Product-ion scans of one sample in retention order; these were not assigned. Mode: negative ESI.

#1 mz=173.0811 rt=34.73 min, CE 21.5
{55.038, 3}, {57.033, 5}, {59.012, 13}, {70.989, 7}, {70.994, 11}, {76.957, 5}, {78.953, 13}, {99.926, 3}, {111.080, 51}, {112.984, 19}, {127.111, 6}, {129.091, 8}, {155.886, 6}, {156.894, 10}, {165.205, 3}, {173.081, 100}

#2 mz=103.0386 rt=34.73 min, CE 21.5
{57.033, 100}, {59.049, 32}, {61.987, 5}, {103.039, 19}

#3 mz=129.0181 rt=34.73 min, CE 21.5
{61.987, 19}, {85.028, 100}, {101.023, 59}, {121.077, 17}, {129.018, 80}

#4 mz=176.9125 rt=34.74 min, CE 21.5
{71.039, 28}, {71.045, 87}, {71.050, 54}, {71.053, 28}, {100.932, 25}, {115.919, 100}, {133.028, 27}, {133.064, 52}, {159.884, 38}, {160.891, 48}, {161.890, 30}

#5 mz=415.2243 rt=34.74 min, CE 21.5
{200.850, 45}, {212.910, 82}, {213.912, 100}, {222.055, 34}, {241.914, 39}, {298.850, 52}, {332.203, 36}, {339.087, 35}, {356.188, 39}

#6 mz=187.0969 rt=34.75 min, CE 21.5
{59.012, 2}, {99.924, 6}, {115.920, 3}, {116.928, 3}, {125.096, 51}, {126.099, 3}, {142.897, 22}, {143.070, 3}, {143.106, 3}, {143.898, 19}, {158.892, 29}, {159.893, 31}, {169.087, 2}, {187.097, 100}

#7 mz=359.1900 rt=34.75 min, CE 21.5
{70.028, 21}, {70.032, 100}, {91.039, 12}, {112.984, 48}, {118.131, 12}, {158.975, 12}, {177.214, 12}, {208.206, 14}, {233.166, 39}, {295.181, 27}

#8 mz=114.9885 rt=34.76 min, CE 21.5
{68.994, 100}, {71.012, 8}, {71.049, 4}, {97.930, 7}, {99.924, 32}, {114.989, 7}

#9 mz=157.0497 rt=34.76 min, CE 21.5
{53.935, 5}, {59.012, 4}, {85.065, 5}, {89.023, 52}, {98.938, 39}, {113.060, 58}, {113.925, 100}, {157.050, 24}

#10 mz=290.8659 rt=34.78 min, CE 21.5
{164.888, 11}, {258.876, 100}

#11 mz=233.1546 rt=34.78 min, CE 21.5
{83.049, 2}, {100.925, 2}, {112.984, 9}, {137.004, 3}, {138.999, 33}, {157.885, 6}, {158.883, 4}, {158.892, 8}, {159.893, 9}, {187.936, 2}, {188.942, 10}, {200.866, 6}, {200.939, 30}, {201.864, 6}, {201.940, 31}, {233.152, 100}

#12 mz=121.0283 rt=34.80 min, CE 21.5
{52.052, 2}, {70.061, 23}, {94.028, 4}, {121.028, 100}

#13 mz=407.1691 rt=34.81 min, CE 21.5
{68.994, 5}, {69.699, 7}, {69.703, 27}, {112.984, 100}

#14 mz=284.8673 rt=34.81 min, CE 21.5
{70.886, 11}, {112.984, 9}, {158.890, 11}, {252.877, 100}, {252.904, 5}

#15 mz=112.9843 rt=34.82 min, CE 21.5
{68.901, 5}, {68.994, 100}, {112.984, 10}

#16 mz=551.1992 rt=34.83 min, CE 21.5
{68.994, 12}, {112.984, 100}

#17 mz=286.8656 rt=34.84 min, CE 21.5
{112.984, 12}, {160.889, 7}, {254.876, 100}

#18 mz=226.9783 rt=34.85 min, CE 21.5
{68.994, 8}, {112.984, 100}

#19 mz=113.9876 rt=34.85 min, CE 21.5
{59.049, 5}, {68.994, 100}, {69.998, 81}, {113.988, 17}

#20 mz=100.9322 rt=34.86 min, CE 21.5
{53.014, 2}, {100.932, 100}

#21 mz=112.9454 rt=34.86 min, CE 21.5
{68.994, 100}

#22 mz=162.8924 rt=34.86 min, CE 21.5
{91.021, 2}, {118.991, 5}, {119.013, 1}, {119.049, 3}, {142.025, 1}, {162.893, 100}

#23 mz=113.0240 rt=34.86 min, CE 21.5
{68.994, 100}

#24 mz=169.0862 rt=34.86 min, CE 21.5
{71.049, 9}, {97.065, 9}, {123.917, 4}, {125.059, 10}, {125.096, 100}, {126.100, 5}, {169.086, 39}

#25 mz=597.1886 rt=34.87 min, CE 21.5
{100.932, 20}, {112.984, 16}, {115.919, 47}, {158.975, 100}

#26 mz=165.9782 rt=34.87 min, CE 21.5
{70.899, 7}, {165.978, 100}

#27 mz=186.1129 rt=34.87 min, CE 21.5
{54.078, 2}, {62.036, 3}, {71.041, 4}, {71.048, 8}, {71.051, 4}, {88.925, 3}, {99.925, 4}, {111.120, 3}, {112.984, 4}, {119.068, 2}, {125.096, 54}, {142.897, 19}, {158.892, 26}, {186.113, 100}

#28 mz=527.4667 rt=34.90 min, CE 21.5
{52.894, 1}, {91.020, 2}, {93.017, 2}, {112.984, 5}, {115.920, 3}, {116.927, 4}, {122.830, 2}, {147.958, 2}, {190.107, 2}, {197.923, 3}, {199.851, 6}, {212.911, 11}, {215.934, 5}, {241.913, 12}, {269.195, 2}, {321.998, 2}, {435.420, 3}, {527.466, 100}

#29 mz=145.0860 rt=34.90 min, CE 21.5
{83.049, 24}, {99.080, 14}, {99.925, 6}, {100.932, 30}, {101.059, 24}, {101.932, 4}, {115.919, 100}, {116.919, 10}, {116.927, 5}, {145.086, 21}

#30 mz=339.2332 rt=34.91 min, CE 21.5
{163.111, 3}, {339.233, 100}

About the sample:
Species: Solanum lycopersicum
Acquired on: Thermo Q Exactive Plus Orbitrap
Method: C30 reversed phase, negative mode
Strain: Moneymaker
Material: roots
Treatment: control (no waterlogging)
Extract: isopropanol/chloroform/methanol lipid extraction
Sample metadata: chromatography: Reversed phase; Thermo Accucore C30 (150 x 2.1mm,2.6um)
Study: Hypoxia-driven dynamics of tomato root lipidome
